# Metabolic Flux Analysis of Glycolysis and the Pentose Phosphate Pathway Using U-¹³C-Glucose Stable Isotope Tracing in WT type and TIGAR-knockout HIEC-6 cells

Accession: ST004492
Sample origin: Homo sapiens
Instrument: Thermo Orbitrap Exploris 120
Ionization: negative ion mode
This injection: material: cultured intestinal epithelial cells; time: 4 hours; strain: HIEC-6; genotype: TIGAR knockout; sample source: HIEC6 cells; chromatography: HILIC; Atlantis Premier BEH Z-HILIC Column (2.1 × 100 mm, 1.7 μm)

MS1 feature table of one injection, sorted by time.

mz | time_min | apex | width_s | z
236.0226 | 2.16 | 1.7e5 | 4 | -
528.0921 | 2.17 | 4.1e5 | 5 | 1
191.9838 | 2.17 | 3.9e5 | 4 | -
168.9893 | 2.17 | 2.9e5 | 1 | -
243.1602 | 2.17 | 2.0e5 | 3 | -
159.9392 | 2.17 | 9.7e5 | 5 | -
117.9287 | 2.17 | 8.2e5 | 3 | -
142.9249 | 2.18 | 7.8e5 | 2 | -
316.9871 | 2.18 | 2.9e5 | 7 | 1
141.9286 | 2.18 | 1.9e5 | 13 | -
141.0169 | 2.19 | 1.2e6 | 1 | -
85.0043 | 2.19 | 3.6e5 | 32 | -
237.9164 | 2.19 | 1.7e5 | 26 | -
304.9791 | 2.20 | 3.7e5 | 9 | -
136.8919 | 2.20 | 3.5e5 | 2 | -
165.0751 | 2.21 | 6.3e5 | 3 | -
163.8403 | 2.21 | 1.7e5 | 3 | -
211.9292 | 2.21 | 1.7e5 | 4 | -
170.8332 | 2.21 | 6.1e5 | 2 | 1
141.0170 | 2.22 | 1.4e6 | 5 | -
142.9250 | 2.23 | 6.0e5 | 6 | -
170.8333 | 2.23 | 4.8e5 | 3 | -
208.0649 | 2.23 | 1.2e6 | 2 | -
159.9392 | 2.23 | 8.0e5 | 2 | -
412.1049 | 2.24 | 4.8e5 | 3 | 1
541.1288 | 2.24 | 1.6e5 | 3 | -
209.1547 | 2.25 | 6.1e5 | 6 | -
317.1483 | 2.25 | 5.3e5 | 4 | 1
188.0459 | 2.25 | 4.9e5 | 2 | -
293.0425 | 2.25 | 1.9e5 | 3 | -
265.1479 | 2.26 | 3.7e5 | 6 | -
168.9894 | 2.26 | 3.0e5 | 16 | -
120.0316 | 2.26 | 2.0e5 | 32 | -
100.9336 | 2.26 | 1.4e6 | 2 | -
243.0622 | 2.26 | 6.6e5 | 2 | 1
215.0649 | 2.26 | 6.5e5 | 4 | -
388.0604 | 2.26 | 6.0e5 | 4 | 1
483.1782 | 2.26 | 3.7e5 | 3 | 1
153.0306 | 2.26 | 2.0e5 | 3 | -
411.1071 | 2.26 | 1.7e5 | 3 | -
377.1227 | 2.26 | 1.4e6 | 4 | -
115.9207 | 2.26 | 1.2e6 | 2 | -
306.0493 | 2.26 | 6.9e5 | 5 | 1
531.1969 | 2.26 | 6.8e5 | 3 | 1
299.1379 | 2.26 | 3.7e5 | 3 | 1
613.2001 | 2.26 | 3.2e5 | 4 | 1
253.1445 | 2.26 | 3.1e5 | 6 | -
450.1906 | 2.26 | 2.4e5 | 3 | 1
518.2434 | 2.26 | 1.6e5 | 3 | -
307.0472 | 2.27 | 1.5e6 | 7 | 1
317.1017 | 2.27 | 9.5e5 | 3 | 1
246.0282 | 2.27 | 9.1e5 | 5 | 1
448.1963 | 2.27 | 8.8e5 | 3 | -
265.0366 | 2.27 | 6.7e5 | 5 | -
283.0027 | 2.27 | 6.6e5 | 5 | -
203.0866 | 2.27 | 5.3e5 | 4 | -
222.9816 | 2.27 | 5.1e5 | 4 | 1
379.1179 | 2.27 | 4.9e5 | 3 | 1
353.0782 | 2.27 | 4.7e5 | 4 | -
288.0766 | 2.27 | 4.4e5 | 5 | 1
247.0260 | 2.27 | 3.7e5 | 5 | 1
146.9660 | 2.27 | 3.6e5 | 7 | -
240.9921 | 2.27 | 3.5e5 | 3 | -
293.1753 | 2.27 | 3.5e5 | 5 | 1
359.1500 | 2.27 | 3.0e5 | 4 | 1
365.1669 | 2.27 | 2.9e5 | 4 | 1
697.2275 | 2.27 | 2.5e5 | 3 | 1
316.8900 | 2.27 | 2.5e5 | 3 | 1
696.2294 | 2.27 | 2.3e5 | 3 | -
192.9114 | 2.27 | 2.1e5 | 4 | -
272.0990 | 2.27 | 1.9e5 | 5 | -
683.2759 | 2.27 | 1.8e5 | 3 | -
101.9338 | 2.27 | 1.7e5 | 3 | -
190.0430 | 2.27 | 1.6e5 | 5 | -
117.9287 | 2.27 | 1.1e6 | 6 | 1
188.0460 | 2.27 | 5.9e5 | 2 | -
530.1993 | 2.27 | 4.8e5 | 4 | -
381.0950 | 2.27 | 4.7e5 | 3 | 1
265.9512 | 2.27 | 4.2e5 | 3 | -
263.9542 | 2.27 | 3.6e5 | 3 | -
118.9269 | 2.27 | 2.9e5 | 15 | -
612.2024 | 2.27 | 2.2e5 | 4 | -
447.1701 | 2.27 | 2.0e5 | 4 | -
287.9743 | 2.27 | 1.6e5 | 4 | -
195.9058 | 2.28 | 5.3e5 | 4 | -
114.9341 | 2.28 | 4.8e5 | 16 | -
262.9525 | 2.28 | 4.1e5 | 3 | -
684.2739 | 2.28 | 1.9e5 | 3 | 1
168.0122 | 2.28 | 1.6e5 | 3 | -
202.0788 | 2.28 | 8.2e5 | 4 | 1
285.9772 | 2.28 | 4.9e5 | 4 | -
201.0710 | 2.28 | 3.0e5 | 4 | -
459.1259 | 2.28 | 2.6e5 | 5 | -
355.0738 | 2.28 | 2.3e5 | 4 | 1
336.1101 | 2.28 | 2.1e5 | 4 | -
343.1724 | 2.28 | 1.9e5 | 3 | -
267.9484 | 2.28 | 1.7e5 | 3 | -
850.3051 | 2.28 | 1.7e5 | 2 | 1
99.9258 | 2.29 | 2.8e5 | 17 | -
213.0938 | 2.29 | 2.3e5 | 4 | -
202.0383 | 2.29 | 2.1e5 | 5 | -
236.1054 | 2.29 | 1.7e5 | 5 | -
460.1235 | 2.29 | 4.3e5 | 5 | -
284.9998 | 2.29 | 2.0e5 | 5 | -
141.0169 | 2.31 | 1.1e6 | 2 | -
542.1264 | 2.31 | 1.9e5 | 4 | 1
159.9392 | 2.32 | 8.1e5 | 8 | -
142.9249 | 2.32 | 5.7e5 | 2 | -
158.9391 | 2.34 | 1.8e6 | 9 | -
170.8332 | 2.35 | 6.9e5 | 5 | -
168.8362 | 2.35 | 4.2e5 | 9 | -
304.9791 | 2.35 | 2.8e5 | 7 | -
163.8403 | 2.35 | 2.7e5 | 4 | -
142.9250 | 2.35 | 4.9e5 | 1 | -
189.0339 | 2.35 | 2.0e5 | 4 | 1
141.0169 | 2.35 | 1.6e6 | 8 | 1
116.9725 | 2.36 | 3.2e5 | 6 | -
211.9292 | 2.36 | 2.3e5 | 6 | -
142.9249 | 2.36 | 4.3e5 | 12 | -
174.8292 | 2.37 | 1.7e5 | 8 | -
163.8403 | 2.38 | 3.3e5 | 3 | -
165.8373 | 2.38 | 3.0e5 | 8 | -
132.0125 | 2.39 | 9.9e5 | 1 | -
242.0782 | 2.39 | 1.9e5 | 3 | 1
125.8747 | 2.39 | 4.4e5 | 1 | -
181.0506 | 2.39 | 1.8e5 | 7 | -
85.0043 | 2.40 | 4.2e5 | 42 | -
149.9191 | 2.40 | 2.5e5 | 2 | -
132.0125 | 2.40 | 1.6e6 | 1 | -
214.0155 | 2.40 | 5.9e5 | 5 | 1
260.8834 | 2.41 | 1.1e6 | 7 | -
248.9511 | 2.41 | 3.9e5 | 6 | -
189.9711 | 2.41 | 3.5e5 | 6 | -
125.8747 | 2.42 | 8.0e5 | 2 | -
148.9213 | 2.42 | 2.4e5 | 5 | -
262.8804 | 2.42 | 7.1e5 | 7 | 1
287.0142 | 2.43 | 1.1e6 | 4 | 1
168.0246 | 2.43 | 2.9e5 | 2 | -
357.9264 | 2.43 | 1.4e6 | 4 | -
166.0179 | 2.43 | 6.3e5 | 3 | -
216.9900 | 2.43 | 5.3e5 | 7 | -
321.9498 | 2.43 | 4.8e5 | 3 | 1
134.8947 | 2.44 | 1.6e6 | 5 | -
381.9709 | 2.44 | 6.3e5 | 4 | 1
356.9286 | 2.44 | 1.8e5 | 4 | -
285.0892 | 2.44 | 1.2e6 | 4 | 1
125.8747 | 2.44 | 8.8e5 | 2 | -
359.9232 | 2.44 | 5.7e5 | 4 | -
454.9695 | 2.44 | 2.6e5 | 3 | -
380.0458 | 2.45 | 1.2e6 | 4 | 1
453.0444 | 2.45 | 7.1e5 | 3 | 1
285.9772 | 2.45 | 3.3e5 | 4 | -
275.0370 | 2.45 | 2.5e5 | 3 | 1
319.0271 | 2.45 | 2.2e5 | 3 | -
355.0035 | 2.45 | 2.1e5 | 4 | -
240.9921 | 2.45 | 1.6e5 | 5 | -
212.0904 | 2.45 | 1.3e6 | 5 | -
100.9336 | 2.45 | 1.2e6 | 2 | -
115.9207 | 2.45 | 9.6e5 | 2 | -
226.9037 | 2.45 | 7.9e5 | 6 | -
320.0248 | 2.45 | 6.9e5 | 4 | 1
379.1245 | 2.45 | 3.5e5 | 3 | -
306.0493 | 2.45 | 3.1e5 | 5 | -
127.8717 | 2.45 | 3.0e5 | 5 | -
288.0766 | 2.45 | 2.6e5 | 4 | -
168.9894 | 2.45 | 2.5e5 | 9 | -
202.0384 | 2.45 | 1.6e5 | 3 | -
283.1639 | 2.45 | 1.5e6 | 3 | 1
451.1191 | 2.45 | 1.0e6 | 3 | 1
377.1227 | 2.45 | 5.8e5 | 3 | -
317.1017 | 2.45 | 4.6e5 | 3 | 1
262.9525 | 2.45 | 2.5e5 | 4 | -
450.1213 | 2.45 | 2.3e5 | 2 | -
263.9542 | 2.45 | 2.2e5 | 3 | -
168.0122 | 2.45 | 1.9e5 | 3 | -
533.1219 | 2.45 | 1.9e5 | 3 | -
383.0202 | 2.45 | 1.8e5 | 2 | -
307.0472 | 2.46 | 9.3e5 | 5 | -
449.1939 | 2.46 | 8.7e5 | 3 | 1
246.0281 | 2.46 | 6.0e5 | 4 | 1
338.9950 | 2.46 | 5.5e5 | 3 | -
283.0027 | 2.46 | 3.5e5 | 5 | -
247.0260 | 2.46 | 3.2e5 | 4 | -
265.1479 | 2.46 | 2.9e5 | 5 | 1
265.9511 | 2.46 | 2.8e5 | 4 | -
353.0782 | 2.46 | 2.6e5 | 3 | -
531.1968 | 2.46 | 2.5e5 | 2 | -
238.0665 | 2.46 | 2.0e5 | 3 | -
530.1993 | 2.46 | 1.6e5 | 2 | -
100.9336 | 2.46 | 1.5e6 | 1 | -
115.9207 | 2.46 | 1.1e6 | 2 | -
208.0559 | 2.46 | 7.2e5 | 3 | -
209.1547 | 2.46 | 6.4e5 | 6 | -
265.0366 | 2.46 | 4.0e5 | 5 | -
222.9816 | 2.46 | 3.6e5 | 4 | -
448.1962 | 2.46 | 3.3e5 | 2 | -
99.9258 | 2.46 | 3.3e5 | 6 | -
146.9660 | 2.46 | 3.0e5 | 10 | -
293.1753 | 2.46 | 2.9e5 | 5 | 1
188.0460 | 2.46 | 2.7e5 | 5 | -
253.1445 | 2.46 | 2.7e5 | 6 | 1
215.0646 | 2.46 | 2.6e5 | 4 | -
94.9808 | 2.46 | 2.5e5 | 3 | -
521.1916 | 2.46 | 2.1e5 | 2 | -
236.1054 | 2.46 | 2.0e5 | 5 | -
101.9338 | 2.46 | 1.9e5 | 4 | -
379.1174 | 2.46 | 1.8e5 | 3 | -
202.0788 | 2.47 | 7.8e5 | 4 | -
522.1890 | 2.47 | 3.6e5 | 2 | 1
524.1141 | 2.47 | 2.7e5 | 3 | -
171.0775 | 2.47 | 2.5e5 | 4 | -
460.1234 | 2.47 | 1.9e5 | 4 | -
157.0367 | 2.47 | 1.7e5 | 2 | -
241.0074 | 2.47 | 1.7e5 | 2 | -
428.9965 | 2.47 | 3.8e5 | 3 | 1
201.0710 | 2.47 | 2.6e5 | 4 | -
142.0662 | 2.47 | 1.8e5 | 3 | -
136.8917 | 2.48 | 6.0e5 | 5 | -
427.0713 | 2.48 | 4.8e5 | 2 | -
116.0506 | 2.48 | 4.6e5 | 2 | -
356.1591 | 2.48 | 5.6e5 | 3 | -
358.0842 | 2.48 | 4.0e5 | 4 | 1
159.0928 | 2.48 | 3.9e5 | 3 | 1
261.0412 | 2.48 | 3.5e5 | 4 | 1
391.0943 | 2.48 | 1.7e5 | 3 | -
136.8920 | 2.49 | 5.7e5 | 1 | -
225.0645 | 2.49 | 4.4e5 | 4 | -
429.1544 | 2.49 | 3.6e5 | 3 | 1
390.0968 | 2.49 | 3.4e5 | 3 | -
331.9535 | 2.49 | 5.1e5 | 4 | 1
319.0231 | 2.49 | 2.3e5 | 4 | -
285.0855 | 2.50 | 4.5e5 | 4 | 1
170.8332 | 2.50 | 6.2e5 | 4 | 1
307.0675 | 2.50 | 1.8e5 | 4 | -
201.0255 | 2.51 | 3.5e5 | 6 | -
163.8403 | 2.51 | 3.3e5 | 3 | -
165.8373 | 2.52 | 3.5e5 | 2 | -
160.9355 | 2.53 | 1.4e6 | 3 | -
170.8332 | 2.53 | 7.6e5 | 2 | -
159.9392 | 2.53 | 5.5e5 | 7 | -
168.8362 | 2.53 | 5.1e5 | 2 | -
172.8302 | 2.53 | 3.7e5 | 5 | 1
256.0593 | 2.55 | 2.0e5 | 3 | 1
153.0670 | 2.55 | 5.6e5 | 1 | -
145.0529 | 2.55 | 3.8e5 | 1 | -
132.0125 | 2.56 | 7.4e5 | 2 | -
281.1078 | 2.56 | 1.7e6 | 2 | 1
263.0972 | 2.56 | 1.3e6 | 2 | 1
233.0867 | 2.56 | 1.1e6 | 2 | 1
289.1307 | 2.56 | 9.2e5 | 2 | 1
160.9358 | 2.56 | 8.0e5 | 2 | -
217.1095 | 2.56 | 7.6e5 | 2 | 1
147.0676 | 2.56 | 6.2e5 | 2 | 1
399.1608 | 2.56 | 1.8e5 | 2 | 1
257.1045 | 2.56 | 1.6e5 | 2 | 1
100.9336 | 2.57 | 7.5e5 | 3 | -
153.0670 | 2.57 | 6.4e5 | 1 | 1
145.0529 | 2.57 | 6.3e5 | 2 | 1
115.9207 | 2.57 | 3.3e5 | 2 | -
154.9474 | 2.57 | 1.8e5 | 17 | -
238.0947 | 2.57 | 7.8e5 | 2 | 1
274.0714 | 2.57 | 5.7e5 | 3 | 1
190.9860 | 2.58 | 2.0e5 | 10 | -
170.8332 | 2.59 | 2.5e5 | 1 | -
236.9713 | 2.59 | 1.0e6 | 19 | -
357.0616 | 2.59 | 2.9e5 | 6 | 1
136.8917 | 2.59 | 4.1e5 | 2 | -
304.9791 | 2.59 | 2.6e5 | 7 | -
158.9393 | 2.60 | 1.4e6 | 1 | 1
201.0255 | 2.60 | 4.6e5 | 8 | -
163.8403 | 2.60 | 3.2e5 | 1 | -
170.8332 | 2.61 | 8.7e5 | 5 | -
168.8362 | 2.61 | 5.7e5 | 12 | -
172.8302 | 2.61 | 4.3e5 | 28 | -
165.8373 | 2.61 | 3.3e5 | 2 | -
481.9831 | 2.62 | 1.8e5 | 7 | -
211.9292 | 2.64 | 3.3e5 | 9 | -
317.9768 | 2.64 | 1.9e5 | 9 | 1
141.0170 | 2.64 | 1.8e6 | 12 | -
282.0844 | 2.65 | 3.1e5 | 3 | 1
148.0438 | 2.66 | 1.7e6 | 1 | -
136.8917 | 2.67 | 6.2e5 | 6 | -
159.9392 | 2.67 | 5.2e5 | 6 | 1
201.0255 | 2.67 | 4.3e5 | 3 | -
152.0023 | 2.67 | 9.9e5 | 4 | 1
128.0353 | 2.67 | 2.8e5 | 2 | -
160.9355 | 2.68 | 1.3e6 | 6 | -
115.9207 | 2.68 | 6.5e5 | 1 | 1
156.0780 | 2.68 | 4.2e5 | 3 | -
114.9341 | 2.68 | 3.3e5 | 11 | -
120.0316 | 2.68 | 1.9e5 | 19 | -
373.9577 | 2.68 | 1.6e5 | 3 | -
233.0214 | 2.69 | 9.4e5 | 4 | -
223.0284 | 2.69 | 7.5e5 | 46 | -
206.0024 | 2.69 | 6.9e5 | 4 | -
413.0356 | 2.69 | 5.2e5 | 3 | -
280.9086 | 2.69 | 5.1e5 | 4 | -
306.0330 | 2.69 | 2.4e5 | 5 | -
326.0012 | 2.69 | 1.8e5 | 5 | -
401.0798 | 2.69 | 1.8e5 | 3 | -
415.0309 | 2.69 | 1.7e5 | 3 | -
130.0874 | 2.69 | 1.7e6 | 4 | -
503.0633 | 2.69 | 1.1e6 | 2 | 1
215.0231 | 2.69 | 1.1e6 | 2 | 1
100.9336 | 2.69 | 1.1e6 | 4 | -
325.0036 | 2.69 | 9.7e5 | 5 | 1
115.9207 | 2.69 | 8.1e5 | 1 | -
283.9076 | 2.69 | 5.9e5 | 3 | 1
240.9380 | 2.69 | 5.7e5 | 4 | 1
176.0839 | 2.69 | 5.7e5 | 2 | 1
281.9106 | 2.69 | 4.8e5 | 3 | -
388.9912 | 2.69 | 4.1e5 | 3 | -
303.9337 | 2.69 | 3.1e5 | 4 | -
496.0363 | 2.69 | 2.8e5 | 4 | -
207.9995 | 2.69 | 2.5e5 | 4 | -
335.0508 | 2.69 | 2.4e5 | 3 | -
585.0663 | 2.69 | 2.3e5 | 3 | 1
417.0079 | 2.69 | 2.2e5 | 2 | -
390.9867 | 2.69 | 2.1e5 | 3 | -
293.1754 | 2.69 | 2.0e5 | 4 | 1
176.8953 | 2.69 | 1.9e5 | 6 | -
495.0388 | 2.69 | 1.7e5 | 4 | -
414.0334 | 2.70 | 1.7e6 | 3 | 1
230.0468 | 2.70 | 1.4e6 | 5 | 1
263.9846 | 2.70 | 5.9e5 | 5 | 1
100.0404 | 2.70 | 4.1e5 | 3 | -
353.0144 | 2.70 | 3.7e5 | 3 | 1
264.9825 | 2.70 | 3.2e5 | 5 | -
502.0656 | 2.70 | 2.9e5 | 2 | -
298.1296 | 2.70 | 2.4e5 | 5 | -
146.9660 | 2.70 | 2.0e5 | 15 | -
584.0686 | 2.70 | 1.8e5 | 3 | -
324.0058 | 2.70 | 3.9e5 | 5 | -
238.9128 | 2.70 | 3.4e5 | 11 | -
282.9930 | 2.70 | 3.3e5 | 5 | 1
258.9486 | 2.70 | 3.3e5 | 3 | -
135.8948 | 2.70 | 2.5e5 | 9 | -
160.9355 | 2.71 | 1.2e6 | 2 | -
136.8917 | 2.71 | 6.5e5 | 2 | -
117.9289 | 2.71 | 5.5e5 | 1 | -
300.9592 | 2.71 | 4.4e5 | 5 | -
307.0231 | 2.71 | 3.5e5 | 3 | -
114.9493 | 2.73 | 2.8e5 | 4 | -
236.9528 | 2.73 | 1.8e5 | 12 | -
160.9358 | 2.73 | 1.1e6 | 2 | -
168.9894 | 2.73 | 2.4e5 | 9 | -
88.0404 | 2.73 | 2.3e5 | 1 | -
159.9392 | 2.74 | 4.8e5 | 3 | -
170.8332 | 2.75 | 8.5e5 | 3 | -
201.0255 | 2.75 | 4.5e5 | 4 | -
211.9292 | 2.75 | 2.7e5 | 4 | -
170.8332 | 2.76 | 8.7e5 | 4 | -
136.8919 | 2.76 | 5.4e5 | 1 | -
163.8403 | 2.76 | 3.7e5 | 8 | -
174.8291 | 2.76 | 1.8e5 | 27 | -
160.9362 | 2.78 | 2.8e5 | 1 | -
263.0675 | 2.78 | 1.6e5 | 4 | -
300.1065 | 2.78 | 1.6e5 | 3 | -
187.0419 | 2.78 | 8.7e5 | 1 | -
146.0823 | 2.78 | 4.4e5 | 3 | -
319.1310 | 2.78 | 2.9e5 | 2 | 1
319.0285 | 2.78 | 2.9e5 | 3 | 1
275.0210 | 2.78 | 1.6e5 | 3 | -
316.0342 | 2.78 | 1.6e5 | 2 | -
136.8917 | 2.79 | 6.6e5 | 3 | -
333.1272 | 2.79 | 2.7e5 | 2 | 1
130.0510 | 2.79 | 2.6e5 | 4 | -
207.0582 | 2.79 | 1.5e6 | 5 | -
204.0481 | 2.79 | 9.7e5 | 4 | 1
100.9336 | 2.79 | 5.0e5 | 3 | -
203.0866 | 2.79 | 4.5e5 | 5 | -
214.7831 | 2.79 | 3.9e5 | 3 | -
176.9726 | 2.79 | 3.4e5 | 3 | -
246.9781 | 2.79 | 2.4e5 | 4 | -
202.0788 | 2.80 | 7.2e5 | 5 | -
118.0308 | 2.80 | 3.8e5 | 3 | -
249.9882 | 2.80 | 3.8e5 | 4 | -
205.9630 | 2.80 | 2.3e5 | 2 | -
177.0121 | 2.80 | 2.2e5 | 7 | -
201.0381 | 2.80 | 1.8e5 | 4 | -
242.9914 | 2.80 | 1.8e5 | 4 | -
227.0324 | 2.80 | 1.6e5 | 2 | -
78.9189 | 2.80 | 9.0e5 | 2 | -
180.8421 | 2.80 | 5.5e5 | 2 | -
240.9959 | 2.80 | 4.4e5 | 4 | -
186.0456 | 2.80 | 2.8e5 | 3 | -
237.9859 | 2.80 | 2.7e5 | 4 | -
201.0710 | 2.80 | 2.1e5 | 5 | -
260.7305 | 2.80 | 1.6e5 | 2 | -
189.0556 | 2.81 | 1.7e6 | 2 | 1
91.0311 | 2.81 | 1.1e6 | 2 | -
80.9168 | 2.81 | 7.6e5 | 3 | -
241.9938 | 2.81 | 6.3e5 | 4 | -
178.8441 | 2.81 | 6.0e5 | 2 | -
216.7807 | 2.81 | 3.9e5 | 3 | -
90.0188 | 2.81 | 3.9e5 | 4 | -
184.9287 | 2.81 | 2.4e5 | 7 | -
258.7329 | 2.81 | 1.7e5 | 2 | -
90.0278 | 2.81 | 5.8e5 | 4 | -
238.9837 | 2.81 | 4.2e5 | 4 | -
